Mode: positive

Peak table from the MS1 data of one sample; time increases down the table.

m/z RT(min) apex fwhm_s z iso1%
280.096 3.52 6.5e3 1 - -
100.112 3.52 4.4e3 1 - -
572.340 3.52 1.6e4 2 1 25
718.435 3.52 7.5e3 2 1 35
98.984 3.52 4.6e3 2 - -
740.418 3.52 3.4e3 2 - -
560.340 3.52 3.2e3 2 - -
590.351 3.53 1.6e4 2 1 24
770.426 3.53 1.4e4 2 1 35
730.438 3.53 3.3e3 2 - -
554.332 3.53 2.6e3 2 - -
557.469 3.53 2.5e3 3 - -
696.583 3.53 2.5e3 2 - -
219.899 3.54 3.2e3 3 - -
882.889 3.54 6.3e3 2 2 77
601.582 3.54 4.2e3 2 3 75
620.255 3.54 3.9e3 2 2 60
193.131 3.55 6.9e3 2 - -
219.214 3.55 1.1e4 3 - -
118.122 3.55 7.5e3 73 - -
772.445 3.55 2.7e3 3 - -
816.599 3.56 4.2e3 3 - -
816.400 3.56 4.0e3 2 - -
678.772 3.56 3.6e3 2 - -
848.213 3.56 3.0e3 3 - -
847.966 3.56 2.9e3 3 2 77
257.975 3.57 7.1e3 10 - -
976.724 3.57 3.7e3 2 - -
816.800 3.57 3.7e3 3 - -
678.570 3.57 3.3e3 2 - -
816.999 3.57 3.1e3 3 - -
976.477 3.57 3.1e3 2 2 82
174.184 3.57 2.5e3 2 - -
203.033 3.57 2.5e3 23 - -
359.143 3.58 3.3e3 2 - -
286.203 3.58 2.8e3 1 - -
271.913 3.58 2.7e3 4 - -
209.202 3.58 2.6e3 3 - -
714.853 3.60 1.0e4 2 2 84
706.870 3.60 9.7e3 2 2 72
476.905 3.60 9.1e3 3 3 81
613.341 3.60 8.5e3 2 2 62
725.844 3.60 3.1e3 2 2 81
371.264 3.61 4.1e3 21 - -
733.829 3.61 3.2e3 2 - -
236.168 3.62 6.3e3 4 - -
149.060 3.62 1.8e4 2 1 10
199.131 3.62 6.1e3 2 - -
295.049 3.62 5.4e3 2 - -
702.440 3.62 2.9e3 4 1 35
562.358 3.62 2.6e3 3 - -
118.064 3.63 7.3e3 2 - -
703.576 3.63 6.5e3 21 - -
754.436 3.64 1.0e4 2 1 39
312.150 3.64 2.6e3 2 - -
256.954 3.65 3.4e3 39 - -
239.966 3.65 1.1e4 71 1 17
768.418 3.65 3.3e3 3 3 71
301.075 3.65 2.7e3 40 - -
661.312 3.66 4.8e3 3 - -
661.515 3.66 4.3e3 3 - -
826.644 3.66 4.0e3 3 2 50
826.390 3.66 3.8e3 3 2 74
661.712 3.66 3.5e3 3 - -
788.930 3.66 3.0e3 2 2 66
704.577 3.66 2.8e3 19 - -
768.254 3.66 2.7e3 3 3 120
826.637 3.66 4.2e3 2 - -
921.906 3.66 2.9e3 3 - -
282.903 3.68 4.0e3 8 - -
580.344 3.68 3.7e3 2 1 35
884.878 3.68 3.5e3 2 - -
737.400 3.68 2.6e3 3 3 68
257.975 3.69 6.7e3 7 - -
558.363 3.69 6.5e3 3 1 30
560.379 3.69 5.6e3 2 1 25
369.105 3.69 2.6e3 3 - -
740.419 3.70 7.5e3 2 1 34
344.875 3.70 3.7e3 59 - -
218.151 3.71 4.8e3 15 - -
735.470 3.71 2.8e3 5 - -
595.348 3.73 1.1e4 2 1 34
556.347 3.74 6.1e3 3 1 28
282.907 3.74 4.0e3 6 - -
574.358 3.74 1.5e4 3 - -
118.121 3.75 8.0e3 12 - -
337.226 3.75 5.8e3 2 1 29
504.316 3.75 2.7e3 1 - -
718.435 3.76 4.8e3 2 1 37
560.342 3.76 2.9e3 2 - -
326.083 3.76 1.5e4 2 1 17
264.121 3.76 6.2e3 3 - -
780.551 3.76 2.9e3 13 1 50
728.418 3.77 4.9e3 3 - -
749.966 3.77 2.7e3 2 - -
749.763 3.77 2.5e3 3 - -
257.979 3.77 6.6e3 12 - -
914.093 3.77 4.7e3 3 - -
914.294 3.77 4.3e3 3 - -
913.890 3.77 3.9e3 3 - -
